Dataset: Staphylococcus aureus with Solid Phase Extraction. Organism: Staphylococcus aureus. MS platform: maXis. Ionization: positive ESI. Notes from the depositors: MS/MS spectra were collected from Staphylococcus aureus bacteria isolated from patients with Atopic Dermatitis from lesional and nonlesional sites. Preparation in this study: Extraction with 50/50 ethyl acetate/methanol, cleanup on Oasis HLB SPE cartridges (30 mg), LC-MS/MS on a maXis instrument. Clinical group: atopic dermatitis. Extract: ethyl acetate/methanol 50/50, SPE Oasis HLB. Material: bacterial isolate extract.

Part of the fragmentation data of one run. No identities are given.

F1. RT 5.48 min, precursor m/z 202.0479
83.085 [936]
160.959 [810]
177.972 [561]
182.955 [1102]
183.040 [437]
202.046 [9999]

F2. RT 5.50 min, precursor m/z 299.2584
95.086 [1147]
123.112 [500]
181.152 [1736]
195.096 [1117]
239.244 [4177]
257.251 [9999]
258.247 [1412]
270.114 [1824]
279.237 [1147]
281.148 [618]

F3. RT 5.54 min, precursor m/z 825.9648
229.915 [608]
243.888 [668]
245.886 [559]
245.903 [705]
335.895 [693]
340.984 [620]
357.862 [535]
357.907 [595]
433.938 [680]
437.167 [656]
448.022 [583]
449.921 [401]
467.956 [401]
471.925 [413]
479.136 [474]
675.949 [498]
693.963 [1130]
706.919 [535]
712.942 [632]
801.254 [559]
822.029 [620]
825.969 [9999]

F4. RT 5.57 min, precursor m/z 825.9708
229.921 [833]
245.898 [1233]
263.901 [666]
264.873 [800]
266.876 [1000]
283.912 [617]
300.171 [666]
315.882 [700]
337.914 [883]
345.183 [783]
358.874 [633]
379.917 [750]
407.062 [800]
479.690 [633]
496.907 [617]
520.921 [883]
541.967 [633]
579.930 [650]
581.920 [933]
582.940 [767]
768.992 [767]
825.968 [9999]

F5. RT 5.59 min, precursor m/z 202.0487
87.032 [317]
106.046 [776]
160.965 [741]
161.093 [282]
162.006 [934]
164.925 [793]
185.129 [1005]
202.049 [9999]

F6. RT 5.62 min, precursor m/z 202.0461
107.959 [830]
162.000 [289]
177.978 [1588]
178.967 [1119]
202.047 [9999]

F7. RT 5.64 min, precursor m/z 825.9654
201.105 [1784]
202.123 [969]
205.061 [1211]
236.956 [1233]
244.090 [969]
245.890 [2291]
246.919 [1322]
304.937 [1013]
309.774 [1035]
310.958 [1101]
331.964 [1784]
337.902 [1673]
357.152 [1035]
427.927 [1673]
453.945 [1189]
471.928 [1211]
514.112 [1629]
581.916 [1123]
693.949 [1432]
695.969 [991]
739.709 [1079]
825.969 [9999]

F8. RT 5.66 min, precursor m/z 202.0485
87.030 [773]
177.975 [370]
182.961 [1311]
183.006 [622]
195.984 [924]
202.048 [9999]

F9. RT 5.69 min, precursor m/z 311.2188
119.090 [7361]
164.894 [7499]
172.084 [1944]
209.114 [5000]
243.096 [6108]
245.880 [3195]
258.848 [6806]
281.173 [9999]
292.255 [6247]

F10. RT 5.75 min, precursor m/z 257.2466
232.879 [1633]
257.246 [9999]

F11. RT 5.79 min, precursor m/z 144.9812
84.962 [2023]
121.932 [1589]
121.967 [9999]

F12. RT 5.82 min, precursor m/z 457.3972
116.068 [1732]
117.072 [1975]
328.960 [1216]
331.165 [1033]
332.201 [365]
339.232 [912]
353.955 [1459]
398.323 [1398]
398.349 [1611]
399.069 [1307]
399.328 [2097]
457.399 [9999]

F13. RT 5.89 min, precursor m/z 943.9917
233.008 [1345]
295.229 [1284]
313.807 [1315]
338.852 [1896]
360.187 [642]
443.819 [1926]
488.181 [765]
534.745 [917]
541.081 [1131]
565.522 [978]
566.506 [1499]
605.193 [642]
660.921 [765]
736.857 [1376]
823.069 [1223]
863.714 [1009]
895.626 [489]
899.906 [1774]
900.975 [1345]
941.200 [978]
941.276 [581]
943.985 [9999]

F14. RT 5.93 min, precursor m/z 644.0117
303.006 [2402]
321.181 [1104]
339.213 [1136]
461.143 [1396]
567.067 [1071]
573.024 [422]
579.061 [1104]
584.772 [746]
614.977 [1136]
644.002 [9999]

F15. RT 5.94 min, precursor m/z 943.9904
201.082 [820]
243.191 [1002]
309.037 [729]
393.775 [684]
429.161 [1002]
537.474 [1048]
640.034 [1457]
741.925 [729]
757.132 [889]
825.995 [638]
833.927 [433]
877.057 [547]
879.758 [1504]
943.997 [9999]

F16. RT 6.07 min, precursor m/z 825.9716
232.924 [756]
263.896 [605]
343.221 [908]
427.116 [655]
449.919 [672]
465.196 [790]
467.917 [807]
468.981 [588]
469.908 [740]
470.906 [689]
513.242 [823]
523.951 [554]
561.927 [723]
579.957 [1395]
581.917 [908]
583.961 [622]
625.341 [1092]
686.682 [605]
693.970 [622]
712.988 [958]
822.966 [924]
825.965 [9999]

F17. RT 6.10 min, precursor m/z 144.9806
84.958 [1658]
92.943 [978]
121.931 [1658]
121.965 [9999]
131.959 [1305]
144.984 [9076]

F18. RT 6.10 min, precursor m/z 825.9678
175.986 [1219]
245.898 [1517]
264.881 [2040]
285.896 [1294]
293.124 [1094]
299.925 [1045]
454.902 [1368]
467.905 [1094]
471.909 [1144]
488.907 [796]
545.113 [1119]
581.924 [1144]
670.018 [1119]
693.852 [1045]
693.939 [1070]
695.922 [1393]
696.960 [1045]
763.023 [1194]
781.990 [1045]
823.016 [870]
823.165 [846]
825.969 [9999]

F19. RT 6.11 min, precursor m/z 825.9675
243.859 [633]
245.893 [1027]
248.922 [736]
250.908 [685]
293.175 [770]
293.919 [1010]
320.918 [873]
333.198 [1044]
339.163 [839]
363.934 [839]
377.072 [753]
379.881 [1010]
385.233 [1010]
394.027 [976]
427.072 [1216]
467.924 [651]
468.937 [753]
469.929 [1199]
561.959 [719]
693.942 [1096]
766.978 [651]
825.966 [9999]

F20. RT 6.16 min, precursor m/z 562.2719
244.075 [497]
249.177 [570]
257.951 [687]
283.260 [9999]
284.268 [1930]
328.134 [848]
332.817 [1096]
348.964 [702]
402.352 [497]
403.347 [497]
412.166 [629]
457.271 [526]
467.235 [614]
482.333 [1930]
483.332 [1900]
515.281 [526]
518.868 [570]
559.406 [541]
562.265 [2192]

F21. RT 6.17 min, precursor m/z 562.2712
146.151 [700]
278.149 [502]
282.800 [533]
283.221 [944]
283.262 [9999]
284.266 [2252]
285.221 [807]
285.268 [1400]
286.271 [974]
301.001 [669]
301.076 [563]
324.034 [578]
358.164 [669]
363.025 [837]
369.824 [913]
407.753 [654]
482.309 [5873]
483.292 [1218]
483.323 [1416]
484.298 [1096]
562.275 [5434]

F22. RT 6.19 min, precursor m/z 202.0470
137.969 [915]
161.063 [971]
169.951 [624]
177.952 [527]
177.977 [1137]
195.069 [513]
202.049 [9999]

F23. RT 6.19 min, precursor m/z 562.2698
116.953 [851]
179.066 [835]
244.090 [935]
246.994 [885]
283.260 [9999]
284.265 [2403]
287.165 [484]
356.998 [1085]
373.028 [801]
403.360 [518]
468.318 [651]
482.238 [751]
482.275 [618]
482.330 [1235]
483.324 [584]
484.316 [584]
501.233 [401]
562.268 [467]

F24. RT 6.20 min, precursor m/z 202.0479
98.984 [1138]
164.986 [929]
180.983 [1214]
183.118 [1479]
202.047 [9999]

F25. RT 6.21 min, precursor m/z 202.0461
89.962 [935]
93.881 [874]
115.964 [691]
117.909 [955]
137.091 [894]
153.964 [1382]
155.967 [467]
160.962 [1036]
161.092 [915]
162.004 [752]
177.977 [1138]
202.046 [9999]

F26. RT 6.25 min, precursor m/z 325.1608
89.054 [1770]
176.896 [1573]
237.093 [1082]
258.879 [1180]
267.256 [1573]
272.910 [590]
273.141 [2032]
285.274 [1114]
289.182 [1476]
303.180 [8427]
304.183 [2427]
306.034 [1738]
323.120 [2098]
325.158 [9999]

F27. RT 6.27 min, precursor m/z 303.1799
165.920 [1150]
171.012 [936]
191.026 [1792]
203.087 [1283]
237.079 [1230]
238.102 [1604]
242.289 [962]
246.069 [1577]
246.101 [1016]
261.225 [1310]
301.139 [481]
301.160 [909]
303.180 [9999]

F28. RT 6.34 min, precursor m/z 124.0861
124.085 [9999]
124.294 [287]

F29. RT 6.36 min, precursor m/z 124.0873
113.962 [3017]
124.086 [9999]

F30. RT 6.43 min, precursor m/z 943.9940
305.090 [1173]
325.862 [1495]
337.005 [1817]
341.179 [1407]
343.050 [440]
379.115 [1232]
399.041 [939]
532.003 [1466]
540.413 [1525]
549.090 [909]
621.024 [1027]
641.836 [850]
643.993 [1056]
709.966 [1027]
828.997 [792]
909.195 [704]
911.229 [968]
944.006 [9999]

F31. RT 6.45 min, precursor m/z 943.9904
235.007 [890]
270.982 [616]
326.976 [1438]
489.819 [1553]
493.194 [776]
713.696 [685]
751.000 [890]
805.587 [342]
943.985 [9999]

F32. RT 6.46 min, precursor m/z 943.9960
429.185 [2324]
566.044 [1620]
644.027 [2042]
685.710 [1021]
734.467 [1478]
781.868 [2113]
812.887 [1267]
889.013 [1409]
892.859 [1338]
904.069 [951]
944.004 [9999]

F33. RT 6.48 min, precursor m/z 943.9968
312.289 [1233]
417.270 [1576]
496.218 [1610]
613.959 [1096]
661.013 [2157]
690.036 [1301]
759.439 [1438]
896.940 [753]
943.983 [9999]

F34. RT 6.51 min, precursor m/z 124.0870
124.049 [1172]
124.088 [9999]
124.177 [276]
124.254 [386]
124.310 [400]
124.564 [303]

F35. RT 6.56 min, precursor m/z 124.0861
117.959 [1522]
124.087 [9999]

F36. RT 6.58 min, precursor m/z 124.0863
113.962 [1782]
124.088 [9999]

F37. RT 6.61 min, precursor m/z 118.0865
117.064 [1533]
118.085 [9999]

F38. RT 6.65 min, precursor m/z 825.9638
175.983 [1041]
176.043 [1020]
205.039 [939]
226.076 [1020]
261.908 [1163]
262.893 [1183]
263.900 [1510]
305.174 [1204]
318.916 [1041]
320.915 [1183]
378.908 [1081]
449.927 [878]
495.859 [898]
581.914 [1020]
590.933 [878]
692.790 [1102]
693.985 [1285]
739.660 [776]
774.609 [959]
819.388 [959]
822.011 [898]
825.965 [9999]

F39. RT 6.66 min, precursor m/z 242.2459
175.107 [328]
242.246 [9999]

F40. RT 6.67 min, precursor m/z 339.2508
319.076 [619]
339.247 [9999]

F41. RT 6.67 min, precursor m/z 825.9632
265.127 [856]
335.205 [1012]
339.896 [1109]
357.891 [642]
385.904 [622]
392.972 [1109]
407.906 [953]
450.916 [1382]
466.223 [992]
467.918 [778]
471.906 [973]
481.165 [1128]
486.244 [467]
512.290 [603]
513.186 [564]
545.006 [603]
566.936 [739]
581.925 [1089]
723.029 [486]
785.096 [914]
821.997 [720]
825.956 [9999]

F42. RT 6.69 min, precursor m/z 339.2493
257.247 [9999]

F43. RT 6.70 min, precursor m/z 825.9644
227.927 [1144]
245.889 [784]
247.909 [678]
263.910 [1059]
274.961 [784]
291.945 [1293]
431.982 [1144]
437.190 [720]
447.907 [720]
449.945 [1610]
459.185 [826]
470.887 [720]
557.404 [1102]
581.926 [1038]
589.086 [742]
613.022 [953]
657.365 [805]
667.225 [868]
684.994 [1080]
714.938 [995]
789.997 [1165]
825.969 [9999]

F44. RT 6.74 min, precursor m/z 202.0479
115.978 [782]
159.965 [696]
202.049 [9999]

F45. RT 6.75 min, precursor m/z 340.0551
207.932 [3798]
280.026 [8600]
338.340 [9999]

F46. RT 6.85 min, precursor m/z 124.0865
123.962 [1081]
124.035 [300]
124.087 [9999]
124.276 [234]

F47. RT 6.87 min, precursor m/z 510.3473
192.954 [1126]
202.167 [1433]
282.916 [1399]
311.252 [990]
311.295 [9999]
312.305 [1058]
429.008 [1604]
430.345 [1946]
430.389 [1877]
456.269 [2048]
510.348 [3208]

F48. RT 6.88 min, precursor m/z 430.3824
222.140 [1505]
226.947 [1224]
268.941 [944]
307.209 [842]
311.193 [1734]
311.255 [1224]
311.289 [7372]
312.301 [1428]
430.388 [9999]

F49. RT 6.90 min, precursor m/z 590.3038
244.089 [864]
246.077 [1225]
307.083 [864]
311.293 [9999]
312.298 [2571]
313.317 [1366]
431.402 [643]
487.168 [1225]
507.231 [442]
510.238 [542]
510.348 [3493]
512.349 [783]
531.247 [2851]
531.275 [2851]
532.255 [964]
547.246 [542]
550.246 [702]
587.218 [643]
588.225 [1104]

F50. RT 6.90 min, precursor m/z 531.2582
188.954 [480]
259.867 [365]
263.048 [1113]
298.877 [480]
311.292 [1496]
313.391 [633]
320.105 [288]
341.961 [365]
375.166 [1017]
376.169 [614]
436.965 [518]
484.911 [1017]
487.236 [403]
487.279 [998]
488.278 [652]
505.310 [998]
531.260 [9999]

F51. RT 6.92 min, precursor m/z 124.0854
123.090 [1393]
123.952 [1219]
124.088 [9999]

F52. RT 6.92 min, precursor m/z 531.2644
103.017 [5261]
264.033 [4648]
319.113 [3772]
320.108 [4648]
326.243 [3156]
371.916 [2981]
375.168 [9999]
376.169 [3684]
431.242 [3508]
435.977 [3156]
467.995 [4824]
487.270 [2893]

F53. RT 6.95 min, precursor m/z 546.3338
99.043 [2575]
115.956 [1907]
183.077 [702]
263.042 [870]
319.090 [1338]
361.949 [1907]
366.083 [1672]
375.161 [3010]
376.140 [3076]
377.186 [1070]
379.185 [702]
416.937 [635]
432.170 [1003]
433.187 [1204]
485.133 [1907]
487.146 [2676]
487.251 [1338]
487.297 [9999]
487.353 [1237]
488.247 [1237]
488.297 [2876]
489.309 [1171]

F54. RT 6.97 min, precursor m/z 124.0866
123.091 [788]
123.963 [1545]
124.086 [9999]
124.201 [457]

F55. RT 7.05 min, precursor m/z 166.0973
165.090 [2123]
165.114 [519]
166.057 [1745]
166.099 [9999]

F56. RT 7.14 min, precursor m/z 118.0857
94.944 [1963]
95.015 [2304]
118.088 [9999]

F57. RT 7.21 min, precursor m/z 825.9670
177.045 [2337]
200.957 [1907]
244.871 [2446]
245.892 [3596]
263.907 [1979]
274.969 [2627]
357.906 [2627]
383.214 [2734]
469.907 [3130]
471.912 [1583]
494.955 [1474]
497.192 [1870]
497.285 [3344]
524.473 [1907]
561.401 [1835]
695.957 [4172]
734.435 [1474]
823.362 [1798]
823.389 [1691]
823.549 [2627]
823.998 [1511]
825.966 [9999]

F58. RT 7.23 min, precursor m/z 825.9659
198.974 [1625]
242.156 [1031]
367.940 [1594]
451.950 [1094]
455.200 [1094]
463.238 [2187]
497.052 [1531]
521.265 [1156]
523.467 [1125]
525.470 [1656]
550.017 [1250]
581.932 [1625]
583.959 [1188]
601.929 [1219]
610.210 [1344]
693.929 [3061]
711.959 [1125]
713.960 [1875]
735.009 [1156]
781.300 [1156]
784.275 [1250]
825.968 [9999]

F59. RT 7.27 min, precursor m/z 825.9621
207.921 [758]
247.927 [692]
254.967 [807]
263.916 [774]
266.885 [609]
277.982 [758]
282.235 [857]
301.109 [576]
337.891 [1450]
357.897 [626]
378.283 [709]
381.048 [742]
432.824 [807]
469.920 [1021]
580.940 [890]
581.937 [1466]
602.903 [742]
630.002 [676]
693.966 [643]
695.940 [676]
823.593 [1235]
825.972 [9999]

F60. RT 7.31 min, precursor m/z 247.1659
124.026 [2005]
124.084 [9999]
125.084 [1703]
151.144 [1483]
161.008 [1758]
165.114 [2032]
187.115 [1483]
199.966 [1703]

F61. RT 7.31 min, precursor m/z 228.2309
188.919 [509]
228.232 [9999]

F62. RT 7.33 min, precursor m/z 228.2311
139.411 [617]
228.230 [9999]

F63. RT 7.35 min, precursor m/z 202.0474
116.039 [418]
158.057 [989]
178.973 [1388]
179.962 [798]
182.040 [1312]
202.048 [9999]
